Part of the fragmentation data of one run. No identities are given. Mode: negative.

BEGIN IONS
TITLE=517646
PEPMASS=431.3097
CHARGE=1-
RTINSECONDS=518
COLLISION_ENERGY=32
331.2216 999
332.2254 545
152.9911 75
248.9933 53
261.9949 43
345.9981 37
315.0076 35
313.2085 33
124.0293 33
412.9386 32
331.1576 31
186.9924 29
352.9785 29
364.9756 28
332.9877 26
373.0095 26
108.9845 24
252.9818 23
286.9849 23
328.9665 22
236.9891 22
260.9876 21
312.9777 21
268.9673 20
139.9924 20
306.9765 20
227.0046 20
292.9860 19
367.1451 19
344.1998 19
274.9910 18
302.9324 18
255.2084 17
342.9928 17
127.8585 17
302.9816 16
END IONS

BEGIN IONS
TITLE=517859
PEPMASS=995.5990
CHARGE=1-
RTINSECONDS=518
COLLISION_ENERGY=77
279.2278 999
303.2274 331
255.2280 305
280.2298 214
196.0322 175
140.0064 137
281.2385 107
227.1968 64
259.2395 58
304.2298 53
305.2413 49
282.2462 48
214.0414 41
152.9935 35
256.2329 29
262.2228 29
304.1820 28
231.2061 22
224.0643 21
305.2100 21
281.1820 21
169.0019 19
197.0375 18
107.0758 18
231.1610 17
452.2797 17
121.9990 16
205.1935 16
253.2044 16
303.1816 15
110.9104 15
283.2515 15
453.2787 13
288.0884 13
279.7690 12
261.2120 12
END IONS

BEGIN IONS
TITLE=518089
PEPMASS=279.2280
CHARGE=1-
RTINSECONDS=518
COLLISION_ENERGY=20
279.2274 999
233.1508 150
194.9847 96
260.9924 86
207.0392 71
205.0014 68
127.0193 66
169.0013 61
232.9813 60
252.9717 55
240.9827 49
191.0085 48
258.9884 44
261.2181 42
262.9425 41
216.9858 40
156.9873 37
133.0521 36
128.0002 35
214.9906 31
157.0047 29
205.1507 28
183.0056 26
228.9850 12
238.9711 11
203.2287 8
END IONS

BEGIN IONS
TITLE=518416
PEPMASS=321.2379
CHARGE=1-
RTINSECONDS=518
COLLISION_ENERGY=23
115.0343 999
285.0074 721
256.9814 704
157.0091 601
178.9854 567
149.0837 562
219.0019 529
284.9711 526
223.0383 510
264.9791 510
190.9884 505
282.9937 500
240.9830 484
206.9786 482
238.0944 466
242.9872 440
198.9922 408
302.9812 386
234.9297 381
284.2192 373
275.0141 364
181.1162 347
140.9913 345
170.9890 336
304.9782 322
321.2410 320
273.9757 319
243.9706 316
248.0173 309
303.2174 298
136.9196 289
279.2339 277
276.9856 275
234.9890 273
272.9853 266
230.9811 265
END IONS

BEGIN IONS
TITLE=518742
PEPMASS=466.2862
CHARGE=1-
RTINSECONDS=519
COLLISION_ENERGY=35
241.2099 999
331.2217 723
242.2159 259
332.2273 158
431.3109 134
152.9921 116
224.0643 94
340.9774 80
256.2326 74
380.9704 65
292.9741 60
278.9801 56
279.2259 54
337.9758 53
179.0043 47
283.2213 45
243.2181 45
406.9468 44
376.9802 44
222.9939 43
426.9692 37
285.0032 37
300.9664 33
397.9661 32
152.9692 32
134.9836 32
149.0836 32
347.9699 32
316.9800 32
359.9709 32
429.1016 31
330.2115 31
431.3694 31
167.1009 31
192.9818 29
125.0550 29
END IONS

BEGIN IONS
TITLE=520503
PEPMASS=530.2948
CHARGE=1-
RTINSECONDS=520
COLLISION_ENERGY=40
255.2290 999
256.2325 196
224.0653 122
168.0388 28
152.9920 19
255.3092 18
242.0749 14
225.0677 13
257.2319 11
END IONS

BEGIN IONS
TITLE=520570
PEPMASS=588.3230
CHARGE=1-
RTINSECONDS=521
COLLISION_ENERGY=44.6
303.2266 999
224.0646 537
304.2290 385
152.9905 303
168.0383 295
305.2401 278
259.2394 201
242.0759 95
112.9830 77
250.9873 54
308.0081 52
306.2502 48
287.2209 48
466.9845 47
346.9702 45
285.2063 44
122.9801 44
332.9668 39
379.9813 39
336.9834 38
268.2146 37
392.9643 37
225.0732 36
327.0039 36
242.9980 35
186.0988 35
328.9789 32
135.0720 31
177.0805 29
231.2053 29
380.0492 27
107.0484 25
285.1829 25
390.9878 25
229.1906 24
317.0120 23
END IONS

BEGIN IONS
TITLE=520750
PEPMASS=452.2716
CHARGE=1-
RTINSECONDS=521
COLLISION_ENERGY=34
255.2286 999
256.2309 154
196.0337 72
152.9912 59
140.0090 56
166.0231 22
227.1911 14
414.9186 14
121.9823 14
414.9701 13
214.0388 13
195.9978 12
256.1884 12
394.9424 11
392.9944 11
330.9703 10
134.9790 10
END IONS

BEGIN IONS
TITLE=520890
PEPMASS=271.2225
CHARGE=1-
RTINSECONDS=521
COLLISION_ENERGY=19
225.2176 999
271.2227 357
226.2209 177
253.2146 69
252.9946 57
204.9855 55
230.9812 31
195.1693 19
117.9172 15
188.0267 11
223.2004 11
222.9917 10
232.9964 10
END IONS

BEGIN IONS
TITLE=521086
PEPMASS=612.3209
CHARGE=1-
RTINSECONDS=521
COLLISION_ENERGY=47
224.0651 999
152.9913 739
168.0389 609
304.0186 505
283.2398 456
133.0995 435
319.9963 405
329.2420 383
264.9906 359
328.2264 349
177.1589 342
112.9987 341
249.1758 290
149.1266 270
330.2486 258
152.0746 257
265.1659 256
113.0143 244
116.9259 242
204.9887 239
296.9863 238
468.9652 228
427.0042 228
366.2870 223
400.9721 211
387.9779 205
380.9780 204
405.9799 197
489.9614 194
390.9991 187
409.0016 187
197.0204 185
554.9459 185
350.9905 184
388.9387 183
290.9810 181
END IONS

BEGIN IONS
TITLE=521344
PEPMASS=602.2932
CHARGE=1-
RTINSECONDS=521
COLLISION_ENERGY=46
224.0647 999
168.0376 690
327.2242 514
152.9934 506
242.0743 309
149.1302 266
340.9761 261
284.2421 252
263.0054 236
283.2325 235
135.1152 234
182.9809 217
342.9549 195
116.9891 195
454.9857 186
290.9860 183
214.9748 177
368.9832 173
298.9741 164
385.0291 159
369.9792 150
282.9293 149
352.9839 146
316.9825 145
105.0663 144
135.0886 139
332.9691 137
342.9738 130
312.9900 126
329.2318 125
310.9810 125
410.9767 120
147.1151 118
181.1122 118
400.9954 118
406.9719 117
END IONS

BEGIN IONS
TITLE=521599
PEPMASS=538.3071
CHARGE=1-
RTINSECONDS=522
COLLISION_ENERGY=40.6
255.2284 999
256.2314 181
224.0646 75
168.0383 29
152.9922 23
242.0750 16
253.2114 16
END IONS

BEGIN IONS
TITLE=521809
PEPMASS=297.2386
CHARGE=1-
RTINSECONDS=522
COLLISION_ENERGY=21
183.0074 999
184.0117 315
297.2401 142
185.0026 139
116.9931 131
119.0434 104
195.1889 59
234.1617 58
171.0172 57
184.9789 53
140.9912 53
253.2486 53
281.2470 50
248.9853 49
227.0672 46
276.9888 45
241.0804 42
259.0044 38
198.0305 37
238.9873 37
128.0317 34
230.9705 34
211.0354 32
146.9866 32
197.0226 29
251.9923 28
228.9395 27
260.9869 27
213.9902 27
114.9101 27
191.9818 26
208.9723 26
143.9795 26
192.9818 25
252.2301 24
249.9746 22
END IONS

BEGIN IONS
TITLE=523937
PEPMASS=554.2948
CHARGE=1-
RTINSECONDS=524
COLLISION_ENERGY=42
279.2285 999
280.2318 241
224.0641 100
281.2424 57
168.0386 53
279.1772 47
152.9898 38
242.0748 23
282.2369 15
END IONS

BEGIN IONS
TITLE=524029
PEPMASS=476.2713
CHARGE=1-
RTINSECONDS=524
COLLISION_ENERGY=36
255.2285 999
279.2271 312
281.2429 201
280.2317 77
224.0646 76
282.2452 53
140.0082 52
196.0331 47
152.9904 41
253.2122 38
168.0401 32
279.1868 24
242.0753 22
214.0429 15
END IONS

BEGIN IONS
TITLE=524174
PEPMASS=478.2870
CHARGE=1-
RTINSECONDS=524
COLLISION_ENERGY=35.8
255.2287 999
256.2318 159
281.2426 70
224.0649 63
168.0400 33
152.9914 17
253.2124 15
282.2463 14
242.0746 11
196.0335 11
END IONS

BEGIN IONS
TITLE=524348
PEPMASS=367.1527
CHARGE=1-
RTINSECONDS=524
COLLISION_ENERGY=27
367.1502 999
203.0083 55
128.9911 50
132.9883 47
264.9683 47
165.0891 42
336.9835 41
348.9634 41
200.9917 37
238.9872 36
308.9883 34
206.9737 32
130.9920 30
285.0047 29
330.9828 28
278.9837 27
326.9472 26
350.9445 24
267.0178 24
299.2469 24
217.0060 24
153.1241 23
296.9790 22
227.1594 21
180.9894 21
257.1702 21
302.9688 20
232.9987 20
169.0095 19
306.9760 19
251.0263 19
280.9764 19
338.2390 17
350.9849 16
320.2543 16
142.9886 15
END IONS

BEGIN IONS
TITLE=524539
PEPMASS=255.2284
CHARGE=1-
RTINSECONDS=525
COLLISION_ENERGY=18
255.2286 999
116.9888 50
176.1134 48
221.8338 45
212.9966 42
209.0126 40
207.9868 34
192.9869 33
237.2195 32
200.0347 29
234.9907 24
154.9868 18
169.0465 17
237.0056 17
END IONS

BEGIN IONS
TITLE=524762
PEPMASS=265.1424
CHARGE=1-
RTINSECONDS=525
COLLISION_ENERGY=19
265.1434 999
136.9984 58
198.9969 33
244.9832 28
247.0148 26
244.9994 22
231.0695 22
110.9671 20
116.9955 17
246.9585 14
180.9858 14
135.9882 12
END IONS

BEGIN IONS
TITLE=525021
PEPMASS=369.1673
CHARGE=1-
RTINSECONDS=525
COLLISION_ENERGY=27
369.1674 999
169.0534 41
195.0065 36
256.9807 35
124.9449 34
202.9916 34
352.9772 33
193.0062 32
206.9437 31
216.9809 29
311.0096 29
158.9620 24
348.9838 23
325.1364 23
270.9749 21
291.0009 21
233.9807 19
214.9848 19
104.9909 19
271.0213 17
282.9809 16
312.2313 16
179.0022 16
240.9830 15
283.9730 15
233.1891 14
325.0024 13
303.9757 12
205.1395 12
234.9991 12
278.2454 12
174.9960 12
350.9608 11
310.9886 11
351.0094 9
328.9836 9
END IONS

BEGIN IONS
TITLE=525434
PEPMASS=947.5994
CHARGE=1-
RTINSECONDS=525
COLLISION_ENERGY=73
255.2279 999
256.2302 195
196.0343 117
140.0083 32
429.2944 22
257.2367 21
197.0352 16
117.0189 13
112.8797 13
279.2223 12
152.9839 12
331.2200 11
END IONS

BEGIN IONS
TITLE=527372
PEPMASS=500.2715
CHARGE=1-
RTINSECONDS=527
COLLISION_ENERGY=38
279.2273 999
196.0337 127
303.2260 126
305.2425 112
140.0085 101
224.0643 88
152.9915 80
168.0370 73
242.0767 54
214.0458 38
259.2351 37
216.9802 29
267.0248 26
402.9525 23
277.2133 21
396.9862 21
145.0600 20
301.9765 18
306.2462 16
242.0274 16
400.9805 16
285.2079 16
251.9794 16
307.2513 14
151.1443 13
481.0311 13
410.9977 12
312.9715 12
304.2249 12
233.1507 12
231.2047 12
195.9965 12
463.0029 12
394.9504 11
225.2183 11
412.9982 11
END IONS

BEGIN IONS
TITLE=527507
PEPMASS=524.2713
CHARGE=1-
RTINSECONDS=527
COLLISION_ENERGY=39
140.0083 999
196.0345 892
241.2145 607
253.2106 519
152.9934 368
303.2264 305
168.0387 214
141.0089 200
224.0645 191
257.2160 167
181.1528 160
243.2106 143
329.2418 141
121.9979 133
157.0966 124
214.0286 122
190.9892 118
242.0744 117
242.2166 116
118.9861 114
214.0459 108
245.1521 108
240.1406 105
294.9747 103
166.0179 102
149.1313 100
290.9774 98
389.9754 98
362.9831 91
285.2534 88
284.2434 85
205.0643 84
301.2016 84
259.2002 83
116.9926 83
187.1447 82
END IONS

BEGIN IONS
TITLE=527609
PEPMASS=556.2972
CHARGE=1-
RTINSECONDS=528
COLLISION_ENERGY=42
279.2282 999
281.2431 663
280.2301 255
282.2460 175
224.0656 170
168.0391 120
152.9927 62
225.0700 36
279.1776 36
281.1923 35
234.9928 26
330.9575 26
242.0767 25
122.9807 21
243.0799 19
482.2621 19
469.9686 18
194.0525 17
504.3159 17
450.9903 16
243.0637 16
253.0160 15
273.0831 15
333.0320 14
333.9691 14
198.9960 13
387.9653 12
291.0009 12
289.9787 11
354.9675 11
426.9699 11
377.9734 10
END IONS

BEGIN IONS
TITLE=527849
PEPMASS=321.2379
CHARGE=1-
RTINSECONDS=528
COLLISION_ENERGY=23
149.0944 999
301.9818 692
304.9699 642
302.9855 568
280.9793 558
268.9673 504
304.9993 490
232.9870 463
265.0811 434
209.0880 424
265.0188 363
321.2366 330
274.0104 323
294.9793 323
256.9805 318
200.9915 303
242.9710 293
254.9859 283
224.9981 265
277.2534 250
221.0202 248
259.2460 234
284.9972 228
218.9802 225
108.9871 224
226.9872 210
217.9898 188
264.9904 186
198.9859 171
230.9757 163
303.9514 163
211.9779 161
258.9715 151
255.1753 134
286.9908 121
295.0034 88
END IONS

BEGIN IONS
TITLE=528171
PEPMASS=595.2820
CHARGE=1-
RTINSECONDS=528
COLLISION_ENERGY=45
152.9919 999
279.2283 991
241.0056 534
280.2305 310
315.0445 163
222.9971 114
102.9542 98
276.9836 71
346.9715 54
332.9883 47
256.9380 47
402.9713 46
256.9803 43
292.2051 42
259.0106 41
232.9740 39
128.9910 39
364.9756 39
336.9898 38
153.9964 36
260.9647 35
414.9686 35
316.0477 35
281.2450 34
152.9635 34
154.9967 33
392.9790 33
328.9779 32
354.0449 31
370.9866 30
254.9806 29
311.2903 28
342.9739 28
362.9590 28
352.0739 28
338.9879 28
END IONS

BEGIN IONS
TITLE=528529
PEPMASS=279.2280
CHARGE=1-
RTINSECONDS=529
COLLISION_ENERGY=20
279.2264 999
230.9812 114
114.0219 98
240.9848 96
144.9886 89
133.9833 88
166.9838 81
233.1350 76
194.9844 62
196.0018 61
216.9850 61
232.9811 57
164.9835 55
262.9708 54
204.9841 52
241.0014 46
233.1484 46
261.9948 46
122.9606 45
214.9949 40
261.8515 32
260.9644 30
192.9866 30
234.9971 23
231.0132 22
181.9886 21
176.9925 20
219.0059 16
190.9892 10
266.0341 9
120.9502 9
END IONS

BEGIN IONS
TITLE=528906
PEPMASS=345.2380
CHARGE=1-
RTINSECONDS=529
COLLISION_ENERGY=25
278.9832 999
304.9798 883
195.9875 626
135.0775 621
182.1210 540
240.0003 513
101.0198 510
327.0050 486
306.9962 485
325.0080 451
327.0221 397
329.0066 389
203.0054 364
215.9814 346
180.9902 345
264.9791 332
256.1673 299
201.0405 296
279.9851 290
284.9944 283
247.0300 265
306.9638 262
222.9910 259
162.9945 258
256.9744 237
195.1354 235
288.9727 219
272.9968 202
144.9715 201
302.9907 192
241.1561 188
326.9303 184
326.9472 180
252.9780 167
251.0236 167
169.1552 161
END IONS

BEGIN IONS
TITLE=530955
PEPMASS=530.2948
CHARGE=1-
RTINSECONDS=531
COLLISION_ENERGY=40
255.2289 999
256.2318 203
224.0653 86
168.0391 28
152.9917 24
242.0758 21
225.0681 20
255.3106 20
257.2343 13
END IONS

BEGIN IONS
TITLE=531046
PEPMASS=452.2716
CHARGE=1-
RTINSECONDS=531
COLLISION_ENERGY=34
255.2280 999
256.2309 172
196.0333 91
140.0067 77
255.1772 48
214.0416 25
237.2142 22
257.2353 22
227.2006 20
121.9976 17
230.9814 16
213.1507 13
199.1111 12
366.9677 11
127.8664 10
END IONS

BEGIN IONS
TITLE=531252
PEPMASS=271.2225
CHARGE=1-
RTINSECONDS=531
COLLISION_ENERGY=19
225.2182 999
271.2233 548
226.2166 140
254.2141 68
227.2207 57
116.9932 57
224.2049 35
204.9848 30
197.1935 30
250.9929 25
269.2015 20
226.1067 20
202.9856 18
241.2101 18
206.9837 11
255.0307 10
END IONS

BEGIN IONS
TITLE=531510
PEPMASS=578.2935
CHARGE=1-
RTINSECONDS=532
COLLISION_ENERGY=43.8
305.2436 999
303.2264 727
224.0636 390
304.2310 234
168.0378 215
306.2456 175
152.9926 158
242.0739 124
259.2350 95
431.9633 72
398.9655 54
217.1957 53
404.9703 46
450.9758 43
376.9737 42
377.9846 40
499.0013 40
267.9860 39
104.9505 37
108.9877 37
364.9769 36
490.9948 36
303.1713 35
154.9871 33
351.0230 33
302.9688 32
153.9898 32
358.9015 31
200.0248 31
454.9715 30
149.1177 30
205.1899 30
292.9674 29
388.9524 28
369.9888 28
286.2195 27
END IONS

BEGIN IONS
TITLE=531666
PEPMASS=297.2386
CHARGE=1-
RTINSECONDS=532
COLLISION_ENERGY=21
183.0080 999
184.0154 308
297.2379 302
253.2504 184
256.9810 179
258.0091 179
251.2291 159
251.2484 119
279.9850 110
250.2218 85
271.0096 84
225.2175 74
233.1824 74
197.0228 73
228.9549 70
155.1386 68
225.0454 57
281.2531 54
185.0219 53
248.9902 49
211.0259 34
212.0540 31
278.9955 30
251.9816 30
163.1101 25
252.9846 21
252.2536 13
END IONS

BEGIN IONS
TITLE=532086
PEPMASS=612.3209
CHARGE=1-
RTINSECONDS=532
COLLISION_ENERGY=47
224.0643 999
168.0387 942
152.9912 690
329.2431 641
176.9834 526
131.9705 469
177.1617 469
390.9821 438
330.2422 311
408.9850 310
242.0656 298
220.9783 290
128.9912 270
175.1444 250
425.9841 248
342.9934 247
116.9255 243
362.9700 231
430.9644 215
351.9707 210
375.9840 207
269.0328 205
283.2306 204
194.0546 201
464.9547 190
384.9883 189
328.2325 185
450.9791 182
259.8043 179
145.0050 177
515.9725 175
160.0143 168
252.9834 162
350.9845 160
323.9885 160
284.2365 156
END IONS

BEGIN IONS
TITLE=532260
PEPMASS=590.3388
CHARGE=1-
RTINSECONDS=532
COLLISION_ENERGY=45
305.2432 999
306.2478 407
224.0650 186
168.0393 166
152.9907 97
171.0036 55
354.9792 53
259.2013 52
272.9836 50
303.2293 47
188.9929 43
338.9799 42
152.9702 39
287.2332 38
305.1938 37
440.9772 37
242.0668 37
430.9568 36
277.2077 35
306.9456 31
376.9827 31
319.9776 31
125.0003 28
512.9805 27
215.0050 27
372.9887 27
308.2393 27
392.9732 26
224.1727 26
442.9733 26
252.9826 26
412.9622 26
446.9752 26
206.0901 25
344.9802 22
374.9887 21
END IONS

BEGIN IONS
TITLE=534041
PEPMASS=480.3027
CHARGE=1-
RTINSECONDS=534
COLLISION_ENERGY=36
255.2292 999
256.2329 168
224.0651 81
255.2933 25
152.9912 25
168.0387 23
257.2363 17
170.8806 12
256.1725 11
END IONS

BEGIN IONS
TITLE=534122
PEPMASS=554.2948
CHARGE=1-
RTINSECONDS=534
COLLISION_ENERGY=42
279.2284 999
281.2437 438
280.2316 215
224.0664 140
282.2476 87
168.0402 63
242.0771 48
152.9919 41
225.0667 20
104.9913 15
168.0160 11
237.1841 11
269.2425 11
148.0840 10
END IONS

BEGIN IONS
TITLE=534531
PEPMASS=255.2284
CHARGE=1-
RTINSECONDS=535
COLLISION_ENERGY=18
255.2282 999
218.9850 58
160.0256 35
237.1391 30
228.9877 25
237.2126 17
142.9911 16
234.9831 16
228.9587 15
201.7967 14
186.9875 14
END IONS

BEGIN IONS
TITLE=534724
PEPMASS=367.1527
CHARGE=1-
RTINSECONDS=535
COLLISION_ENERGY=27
367.1534 999
234.9946 67
302.9811 65
304.9730 54
283.1576 54
306.9713 45
306.2795 42
293.2556 41
348.9963 38
310.1506 37
328.9928 37
351.2316 35
266.9832 34
326.9984 33
307.9713 31
305.0026 29
118.9859 28
296.2251 27
168.9920 25
272.9680 22
332.2574 21
281.2408 21
121.0996 20
279.2223 20
167.1324 17
233.9642 15
252.9838 11
222.9972 11
299.9611 10
306.9981 9
305.2839 9
297.2564 6
301.9938 6
END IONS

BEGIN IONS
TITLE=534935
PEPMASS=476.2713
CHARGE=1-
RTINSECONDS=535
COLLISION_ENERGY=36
255.2284 999
281.2434 310
282.2474 51
279.2279 49
224.0637 49
196.0344 35
152.9921 30
168.0392 25
140.0082 20
280.2313 19
214.0440 13
242.0760 11
END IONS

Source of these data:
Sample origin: Homo sapiens
Acquired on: Agilent 6550 QTOF
Study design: Case-control metabolomics of follicular fluid from women undergoing IVF, comparing women with unexplained infertility to controls whose male partners had abnormal semen parameters. Samples were analysed by HILIC and reversed-phase LC-MS/MS in positive and negative modes.
Method: RPLC negative mode
Material: follicular fluid
Clinical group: unexplained infertility
This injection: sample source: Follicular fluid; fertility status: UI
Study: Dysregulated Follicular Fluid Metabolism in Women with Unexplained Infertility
